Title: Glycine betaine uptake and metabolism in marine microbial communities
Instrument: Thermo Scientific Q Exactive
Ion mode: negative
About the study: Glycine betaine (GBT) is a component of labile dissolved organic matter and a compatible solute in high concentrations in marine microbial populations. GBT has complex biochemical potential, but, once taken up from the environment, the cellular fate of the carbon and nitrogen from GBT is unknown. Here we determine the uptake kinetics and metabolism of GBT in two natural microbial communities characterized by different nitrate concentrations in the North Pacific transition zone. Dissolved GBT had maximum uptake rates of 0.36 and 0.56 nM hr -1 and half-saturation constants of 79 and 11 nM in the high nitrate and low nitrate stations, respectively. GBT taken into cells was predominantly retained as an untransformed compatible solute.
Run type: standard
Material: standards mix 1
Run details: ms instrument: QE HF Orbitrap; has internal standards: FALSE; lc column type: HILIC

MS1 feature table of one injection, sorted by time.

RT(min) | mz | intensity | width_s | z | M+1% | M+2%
5.57 | 110.0349 | 1.9e5 | 4 | - | - | -
5.57 | 96.0555 | 1.4e5 | 8 | - | - | -
5.57 | 97.0396 | 1.2e5 | 14 | - | - | -
5.58 | 158.1258 | 1.0e5 | 7 | - | - | -
5.60 | 114.9351 | 6.8e5 | 8 | - | - | -
5.60 | 115.0390 | 9.8e4 | 12 | - | - | -
5.61 | 60.8695 | 6.1e5 | 5 | - | - | -
5.61 | 186.1493 | 2.7e5 | 32 | - | - | -
5.61 | 239.1129 | 9.2e4 | 14 | - | - | -
5.63 | 292.1405 | 4.7e5 | 34 | - | - | -
5.63 | 164.0345 | 2.0e5 | 27 | - | - | -
5.63 | 147.0442 | 1.3e5 | 26 | - | - | -
5.64 | 230.1395 | 4.3e5 | 35 | - | - | -
5.64 | 290.0646 | 3.4e5 | 17 | - | - | -
5.64 | 61.0044 | 2.3e5 | 15 | - | - | -
5.64 | 248.1503 | 1.3e5 | 35 | - | - | -
5.64 | 141.0005 | 1.1e5 | 40 | - | - | -
5.64 | 123.9010 | 9.0e4 | 17 | - | - | -
5.66 | 60.9746 | 1.5e5 | 7 | - | - | -
5.66 | 112.0505 | 1.4e5 | 19 | - | - | -
5.66 | 128.0342 | 7.4e4 | 7 | - | - | -
5.67 | 227.8684 | 1.9e5 | 16 | - | - | -
5.69 | 88.0473 | 1.4e5 | 25 | - | - | -
5.69 | 204.0875 | 1.3e5 | 25 | - | - | -
5.72 | 281.2486 | 1.5e5 | 39 | - | - | -
5.72 | 160.0971 | 1.4e5 | 34 | - | - | -
5.73 | 114.9351 | 6.7e5 | 25 | - | - | -
5.75 | 61.0039 | 2.5e5 | 6 | - | - | -
5.75 | 92.0494 | 1.3e5 | 13 | - | - | -
5.78 | 60.8695 | 6.7e5 | 13 | - | - | -
5.78 | 112.0221 | 3.4e5 | 7 | - | - | -
5.79 | 145.0510 | 9.1e5 | 5 | - | - | -
5.79 | 92.0242 | 9.1e5 | 5 | - | - | -
5.79 | 68.0130 | 7.1e5 | 4 | - | - | -
5.79 | 120.0556 | 6.6e5 | 7 | - | - | -
5.79 | 134.0350 | 5.0e5 | 6 | - | - | -
5.79 | 163.0617 | 4.9e5 | 5 | - | - | -
5.79 | 121.0509 | 4.7e5 | 7 | - | - | -
5.79 | 130.0400 | 4.6e5 | 6 | - | - | -
5.79 | 133.0509 | 4.4e5 | 6 | - | - | -
5.79 | 131.0353 | 3.9e5 | 9 | - | - | -
5.79 | 150.0664 | 3.9e5 | 8 | - | - | -
5.79 | 81.0446 | 3.8e5 | 6 | - | - | -
5.79 | 159.0668 | 3.7e5 | 8 | - | - | -
5.79 | 110.0348 | 3.7e5 | 6 | - | - | -
5.79 | 186.0780 | 3.7e5 | 4 | - | - | -
5.79 | 107.0240 | 3.5e5 | 6 | - | - | -
5.79 | 118.0400 | 3.4e5 | 10 | - | - | -
5.79 | 157.0511 | 3.4e5 | 16 | - | - | -
5.79 | 173.0824 | 2.3e5 | 5 | - | - | -
5.79 | 198.0781 | 1.7e5 | 7 | - | - | -
5.79 | 162.0777 | 1.2e5 | 9 | - | - | -
5.79 | 100.0393 | 9.8e4 | 5 | - | - | -
5.81 | 82.0286 | 6.1e5 | 7 | - | - | -
5.81 | 105.0446 | 4.6e5 | 7 | - | - | -
5.81 | 111.0553 | 3.9e5 | 6 | - | - | -
5.81 | 123.0553 | 3.4e5 | 5 | - | - | -
5.81 | 61.0268 | 2.6e5 | 17 | - | - | -
5.87 | 112.0222 | 5.0e5 | 28 | - | - | -
5.87 | 92.0494 | 1.4e5 | 50 | - | - | -
5.87 | 123.9010 | 9.4e4 | 6 | - | - | -
5.89 | 61.0040 | 2.0e5 | 9 | - | - | -
5.92 | 336.3275 | 1.3e5 | 16 | - | - | -
5.92 | 60.9741 | 1.2e5 | 6 | - | - | -
5.93 | 60.8694 | 6.8e5 | 12 | - | - | -
5.93 | 61.0359 | 2.8e5 | 14 | - | - | -
5.93 | 311.0272 | 1.0e5 | 10 | - | - | -
5.93 | 138.0186 | 9.8e4 | 26 | - | - | -
5.95 | 100.0393 | 1.2e5 | 22 | - | - | -
5.95 | 239.1130 | 9.1e4 | 8 | - | - | -
5.96 | 333.0091 | 6.8e5 | 19 | - | - | -
5.96 | 115.0389 | 1.7e5 | 12 | - | - | -
5.99 | 133.0510 | 2.9e5 | 5 | - | - | -
5.99 | 186.0780 | 1.9e5 | 9 | - | - | -
5.99 | 239.1066 | 8.8e4 | 29 | - | - | -
6.01 | 227.8683 | 2.1e5 | 17 | - | - | -
6.01 | 141.0004 | 1.3e5 | 10 | - | - | -
6.02 | 176.9911 | 2.9e5 | 23 | - | - | -
6.02 | 216.9841 | 1.1e5 | 12 | - | - | -
6.04 | 72.0079 | 1.3e5 | 12 | - | - | -
6.05 | 154.0865 | 1.5e5 | 54 | - | - | -
6.05 | 87.0188 | 8.8e4 | 21 | - | - | -
6.10 | 128.0342 | 8.8e5 | 8 | - | - | -
6.10 | 82.0398 | 6.1e5 | 7 | - | - | -
6.10 | 92.0242 | 4.1e5 | 16 | - | - | -
6.10 | 325.1846 | 1.0e5 | 18 | - | - | -
6.12 | 61.9984 | 2.1e5 | 5 | - | - | -
6.13 | 96.9589 | 2.0e5 | 40 | - | - | -
6.15 | 171.0668 | 4.7e5 | 5 | - | - | -
6.15 | 118.0400 | 3.0e5 | 6 | - | - | -
6.15 | 60.9565 | 2.9e5 | 8 | - | - | -
6.15 | 107.0239 | 2.2e5 | 12 | - | - | -
6.15 | 115.0389 | 1.3e5 | 6 | - | - | -
6.15 | 97.0396 | 8.1e4 | 14 | - | - | -
6.16 | 227.8710 | 1.8e5 | 7 | - | - | -
6.16 | 60.9738 | 1.8e5 | 15 | - | - | -
6.16 | 560.8760 | 1.7e5 | 15 | - | - | -
6.16 | 110.0348 | 1.6e5 | 12 | - | - | -
6.16 | 134.0715 | 9.3e4 | 11 | - | - | -
6.18 | 74.0235 | 6.1e5 | 28 | - | - | -
